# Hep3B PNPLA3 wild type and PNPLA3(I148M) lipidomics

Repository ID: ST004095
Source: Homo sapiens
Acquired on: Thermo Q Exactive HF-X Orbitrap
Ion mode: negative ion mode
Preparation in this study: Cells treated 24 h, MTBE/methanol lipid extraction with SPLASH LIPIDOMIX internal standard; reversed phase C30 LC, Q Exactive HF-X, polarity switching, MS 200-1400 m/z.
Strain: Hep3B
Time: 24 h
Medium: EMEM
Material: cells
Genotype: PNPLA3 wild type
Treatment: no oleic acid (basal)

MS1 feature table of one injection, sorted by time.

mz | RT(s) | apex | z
275.0762 | 1013 | 5.6e4 | -
359.0709 | 1013 | 5.4e4 | -
242.9945 | 1013 | 5.1e4 | -
362.9413 | 1013 | 4.7e4 | -
718.6360 | 1014 | 3.6e5 | 1
401.0826 | 1014 | 4.1e4 | -
786.6247 | 1014 | 3.1e5 | 1
1083.7633 | 1014 | 1.6e5 | 1
741.6518 | 1014 | 8.7e4 | -
708.6096 | 1014 | 6.5e4 | -
936.6709 | 1014 | 4.7e4 | -
834.5297 | 1014 | 4.1e4 | -
809.6385 | 1015 | 9.6e4 | 1
728.6426 | 1015 | 5.1e4 | -
274.9768 | 1015 | 4.3e4 | -
260.9161 | 1015 | 4.3e4 | -
1057.7481 | 1016 | 1.3e5 | 1
782.6113 | 1017 | 6.4e4 | -
824.6183 | 1018 | 8.4e4 | -
796.6299 | 1018 | 5.0e4 | -
722.5901 | 1018 | 4.5e4 | -
764.6059 | 1018 | 4.2e4 | -
748.6077 | 1019 | 3.6e5 | 1
680.6200 | 1019 | 3.2e5 | 1
1194.8091 | 1019 | 1.8e5 | 1
894.6199 | 1019 | 4.8e4 | -
873.7005 | 1019 | 4.3e4 | -
348.9541 | 1019 | 4.3e4 | -
696.6108 | 1019 | 4.2e4 | -
706.6361 | 1020 | 2.6e5 | 1
774.6228 | 1020 | 2.5e5 | 1
520.9099 | 1020 | 1.1e5 | -
300.9752 | 1020 | 6.8e4 | -
806.5883 | 1020 | 4.5e4 | -
697.6117 | 1020 | 4.1e4 | -
742.6314 | 1021 | 5.1e4 | 1
720.5901 | 1021 | 4.5e4 | 1
1688.3869 | 1023 | 5.5e4 | -
992.6631 | 1024 | 3.3e5 | 1
1095.8529 | 1024 | 1.5e5 | 1
986.6467 | 1024 | 8.4e4 | -
839.6191 | 1024 | 6.3e4 | -
372.9015 | 1024 | 4.4e4 | -
215.1285 | 1024 | 4.3e4 | -
1619.3995 | 1024 | 4.2e4 | -
847.6611 | 1025 | 3.6e5 | 1
873.6768 | 1025 | 3.5e5 | 1
232.9863 | 1025 | 2.1e5 | -
970.6665 | 1025 | 1.3e5 | 1
942.7237 | 1025 | 1.0e5 | 1
811.5816 | 1025 | 9.7e4 | -
685.5058 | 1025 | 9.3e4 | -
314.1121 | 1025 | 5.5e4 | -
215.0921 | 1025 | 4.2e4 | -
226.9846 | 1025 | 4.1e4 | -
698.6305 | 1026 | 1.9e5 | 1
214.4305 | 1026 | 1.4e5 | -
781.6073 | 1026 | 1.0e5 | -
481.3323 | 1026 | 1.0e5 | -
1060.6497 | 1026 | 9.4e4 | -
496.4818 | 1026 | 8.9e4 | -
825.6861 | 1026 | 8.3e4 | -
302.8295 | 1026 | 5.5e4 | -
861.5942 | 1026 | 5.3e4 | -
849.4269 | 1026 | 5.1e4 | -
440.4189 | 1026 | 5.0e4 | -
645.4492 | 1026 | 4.8e4 | -
766.6175 | 1026 | 2.6e5 | 1
953.6940 | 1026 | 1.7e5 | 1
771.6390 | 1026 | 1.4e5 | 1
778.6566 | 1026 | 1.4e5 | -
1411.9058 | 1026 | 1.3e5 | 1
452.9226 | 1026 | 1.0e5 | -
697.9622 | 1026 | 5.5e4 | -
271.2280 | 1026 | 4.8e4 | -
648.4691 | 1026 | 4.6e4 | -
297.2433 | 1026 | 4.6e4 | -
228.9054 | 1027 | 2.6e5 | -
1009.7472 | 1027 | 1.1e5 | 1
297.1528 | 1027 | 9.2e4 | -
778.6107 | 1027 | 9.1e4 | -
713.5377 | 1027 | 5.7e4 | -
1340.2379 | 1027 | 5.3e4 | -
230.9859 | 1027 | 4.6e4 | -
243.1600 | 1027 | 4.2e4 | -
802.6247 | 1028 | 9.8e4 | -
920.6759 | 1028 | 6.9e4 | -
868.6053 | 1028 | 6.4e4 | -
588.8980 | 1028 | 4.6e4 | -
212.9104 | 1029 | 1.7e5 | -
368.9615 | 1029 | 6.7e4 | -
736.5833 | 1029 | 5.9e4 | -
1021.6816 | 1029 | 4.8e4 | -
244.9005 | 1029 | 4.7e4 | -
847.6890 | 1030 | 2.1e5 | 1
983.7317 | 1030 | 7.7e4 | 1
1224.8192 | 1030 | 6.8e4 | 1
843.5927 | 1031 | 8.7e4 | -
314.1123 | 1031 | 4.4e4 | -
227.9815 | 1032 | 4.0e4 | -
